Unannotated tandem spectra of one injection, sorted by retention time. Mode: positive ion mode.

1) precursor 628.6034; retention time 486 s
250.2529: 0.04
256.2630: 0.09
262.2512: 0.51
264.2689: 0.04
280.2662: 0.07
283.2692: 0.04
284.2938: 0.04
301.1485: 0.02
309.2275: 0.05
311.2943: 0.11
337.2112: 0.09
538.8208: 0.02
540.3975: 0.02
540.4496: 0.02
540.5308: 1.00
567.5187: 0.04
602.5291: 0.04
602.5892: 0.51
610.5715: 0.02
610.6099: 0.03
628.5981: 0.71

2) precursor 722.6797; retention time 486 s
59.0623: 0.03
262.2548: 0.04
414.2592: 0.02
415.2663: 0.04
540.5380: 0.14
602.5836: 0.08
607.5654: 0.05
624.6190: 0.03
628.6021: 0.14
642.5811: 1.00
693.5475: 0.35
722.6729: 0.04

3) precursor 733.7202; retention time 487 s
88.1112: 0.03
184.0729: 0.02
262.2531: 0.02
302.1462: 0.02
414.2669: 0.03
534.5234: 0.04
540.5367: 0.11
578.5253: 0.03
602.5870: 0.10
607.5627: 0.06
628.5861: 0.05
628.6091: 0.09
642.5778: 1.00
663.4313: 0.02
693.4390: 0.02
693.5435: 0.39
693.6645: 0.03
705.4901: 0.02
722.5051: 0.51
722.5795: 0.05
722.6794: 0.12
733.7306: 0.04

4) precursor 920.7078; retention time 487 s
184.0732: 0.10
642.5795: 0.03
650.6432: 0.02
668.6585: 0.05
774.5426: 0.03
815.6990: 1.00
830.6040: 0.12
830.6423: 0.03
830.6949: 0.12
920.7025: 0.48

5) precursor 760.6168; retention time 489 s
149.0591: 0.12
163.1114: 0.03
167.0697: 0.06
184.0727: 0.94
219.1746: 0.02
419.3525: 0.85
475.4149: 1.00
531.4799: 0.10
548.5042: 0.69
619.6028: 0.80

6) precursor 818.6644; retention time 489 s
184.0726: 0.30
419.3502: 0.03
475.4165: 0.05
548.5054: 0.04
619.6012: 0.20
760.5925: 1.00
818.6683: 0.97

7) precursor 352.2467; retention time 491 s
59.0499: 0.02
59.0608: 0.04
74.0968: 1.00
87.0415: 0.02
101.0608: 0.03
115.0711: 0.02
130.1580: 0.19
149.0233: 0.07
149.1360: 0.02
159.0623: 0.05
173.1137: 0.04
271.1930: 0.02
279.0943: 0.02
289.1931: 0.05
307.1560: 0.02
307.1801: 0.02
307.1983: 0.03
307.2202: 0.06
324.2172: 0.21
324.2433: 0.02
324.2629: 0.02
324.3269: 0.41
335.1882: 0.02
335.2037: 0.02

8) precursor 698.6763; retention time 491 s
59.0633: 0.05
88.1138: 0.03
264.2699: 0.08
282.2765: 0.06
300.2835: 0.04
301.1421: 1.00
318.2855: 0.03
324.2184: 0.03
324.3302: 0.05
352.3553: 0.14
489.4036: 0.02
579.2684: 0.05
579.2968: 0.16
579.5335: 0.91
583.5623: 0.04
604.5965: 0.07
622.5983: 0.10
622.6237: 0.20
623.5962: 0.02
633.3585: 0.03
633.4357: 0.04
633.5090: 0.74
633.5707: 0.07
633.5953: 0.03
633.6309: 0.06
640.5162: 0.02
640.6203: 0.98

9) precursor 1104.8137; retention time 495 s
184.0720: 0.05
885.6763: 0.04
1009.6705: 0.05
1046.7563: 1.00
1068.7424: 0.12
1104.8113: 0.42

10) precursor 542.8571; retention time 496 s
125.0000: 0.04
163.0176: 0.04
184.0742: 0.02
367.1942: 1.00
368.1872: 0.02
368.2044: 0.06
385.2035: 0.03
535.3818: 0.25
535.4121: 0.02

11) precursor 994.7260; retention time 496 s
184.0723: 0.10
972.7478: 1.00
994.7286: 0.17

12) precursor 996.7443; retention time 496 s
184.0725: 0.08
811.6583: 0.03
935.6584: 0.04
972.7453: 1.00
994.7270: 0.41
996.7454: 0.61

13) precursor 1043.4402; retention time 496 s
184.0733: 0.07
860.6576: 0.03
935.6550: 0.02
972.7448: 0.80
984.6556: 0.06
994.7175: 0.33
996.7438: 1.00

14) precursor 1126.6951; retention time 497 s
888.6775: 0.04
996.7429: 0.02
1009.6700: 0.02
1012.6894: 0.09
1020.7488: 0.55
1043.7367: 0.03
1068.7440: 0.23
1071.7548: 1.00
1078.8009: 0.17
1126.7068: 0.94

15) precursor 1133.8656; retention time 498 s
184.0731: 0.03
1020.7347: 0.07
1046.7623: 1.00
1068.7427: 0.08
1071.7538: 0.10
1126.7045: 0.24
1133.8608: 0.10

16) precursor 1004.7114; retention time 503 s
293.2264: 0.01
311.2376: 0.04
385.2736: 0.02
391.2801: 0.02
577.5169: 0.01
619.5267: 0.06
635.5021: 0.07
637.5593: 0.02
637.6375: 0.02
655.5667: 0.43
655.6399: 0.21
863.6947: 0.62
1004.7172: 1.00

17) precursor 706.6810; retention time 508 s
59.0629: 0.08
495.2681: 0.05
551.3297: 0.04
607.3895: 0.06
644.6082: 0.02
645.5578: 0.02
645.6071: 0.03
646.5492: 0.02
651.5404: 0.03
663.4554: 0.17
670.6123: 1.00
680.4689: 0.02
680.5627: 0.03
680.6655: 0.12
706.6829: 0.37

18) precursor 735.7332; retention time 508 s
88.1132: 0.04
184.0725: 0.08
551.3351: 0.03
607.3878: 0.06
630.6132: 0.02
645.5806: 0.03
646.5901: 0.02
663.4556: 0.16
670.6138: 1.00
680.6687: 0.12
706.6827: 0.53
735.7324: 0.13

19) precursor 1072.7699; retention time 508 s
184.0727: 0.15
495.2782: 0.02
551.3314: 0.03
607.3978: 0.03
630.6238: 0.04
644.6033: 0.02
645.5517: 0.01
645.6007: 0.02
651.5305: 0.02
663.4594: 0.12
670.6128: 0.68
680.6633: 0.06
706.5339: 0.02
706.6846: 0.36
735.5736: 0.35
735.6788: 0.02
735.7338: 0.11
1072.7793: 1.00

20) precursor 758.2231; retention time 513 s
149.0436: 0.01
167.0551: 0.01
221.0830: 0.01
225.0424: 0.01
239.0945: 0.02
281.0513: 0.02
285.0103: 0.01
295.1036: 0.01
299.0617: 0.13
341.0192: 0.01
344.9760: 0.01
355.0708: 0.05
359.0289: 0.06
415.0369: 0.04
429.0880: 0.08
503.1090: 0.12
580.5384: 0.01
721.4910: 0.14
741.1963: 0.01
755.8101: 0.01
758.2248: 1.00

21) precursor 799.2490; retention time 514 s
59.0622: 0.25
149.0227: 0.04
150.0290: 0.01
164.0056: 0.01
167.0315: 0.01
279.1667: 0.03
391.2851: 0.10
392.2896: 0.09
521.5123: 0.01
658.5249: 0.02
739.4625: 0.01
756.5110: 0.01
782.5406: 0.01
799.2470: 1.00

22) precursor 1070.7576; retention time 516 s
865.7031: 0.01
887.6921: 0.11
1011.6857: 0.19
1012.6845: 0.01
1048.7793: 0.04
1067.3391: 0.02
1070.7578: 1.00

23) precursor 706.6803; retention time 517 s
59.0631: 0.08
171.1513: 0.02
175.1308: 0.05
184.0719: 0.04
449.2813: 0.03
449.3407: 1.00
453.3089: 0.23
470.3314: 0.59
470.4519: 0.05
647.5449: 0.02
706.6823: 0.32

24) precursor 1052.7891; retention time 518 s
184.0726: 0.11
974.7615: 1.00
1052.7893: 0.74

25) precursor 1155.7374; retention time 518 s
974.7593: 0.39
1052.7887: 1.00
1070.7505: 0.16
1097.7764: 0.04
1155.7368: 0.66

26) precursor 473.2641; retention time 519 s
59.0621: 0.14
149.0229: 1.00
167.0412: 0.03
309.2289: 0.19
326.1709: 0.05
473.2636: 0.10

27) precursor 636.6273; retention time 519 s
149.0225: 1.00
149.0484: 0.03
183.1023: 0.03
207.0667: 0.03
250.2559: 0.07
252.2602: 0.02
264.2688: 0.46
282.2860: 0.09
285.1802: 0.02
309.2202: 0.07
309.2338: 0.16
473.2297: 0.07
473.2698: 0.26
473.3080: 0.03
473.3526: 0.07
473.4816: 0.03
588.6122: 0.05
600.5868: 0.11
600.6298: 0.07
618.6195: 0.94
636.6231: 0.58

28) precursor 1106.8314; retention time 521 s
184.0719: 0.02
913.7053: 0.15
1037.7002: 0.21
1048.7744: 0.56
1096.7744: 1.00
1097.7784: 0.02
1106.8330: 0.23

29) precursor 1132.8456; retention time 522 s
184.0725: 0.08
1000.7761: 0.93
1074.7910: 1.00
1075.7987: 0.03
1132.8477: 0.39

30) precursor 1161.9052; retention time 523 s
184.0722: 0.02
1000.7751: 0.12
1074.7924: 1.00
1075.7914: 0.03
1132.8459: 0.27
1161.8910: 0.03

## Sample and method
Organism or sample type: Mus musculus
Sample: sex: female; material: retinal tissue; time: 1 year old; genotype: ABCA1/ABCG1 double knockout, macrophage specific (LysM Cre); method: QTOF positive mode
Project: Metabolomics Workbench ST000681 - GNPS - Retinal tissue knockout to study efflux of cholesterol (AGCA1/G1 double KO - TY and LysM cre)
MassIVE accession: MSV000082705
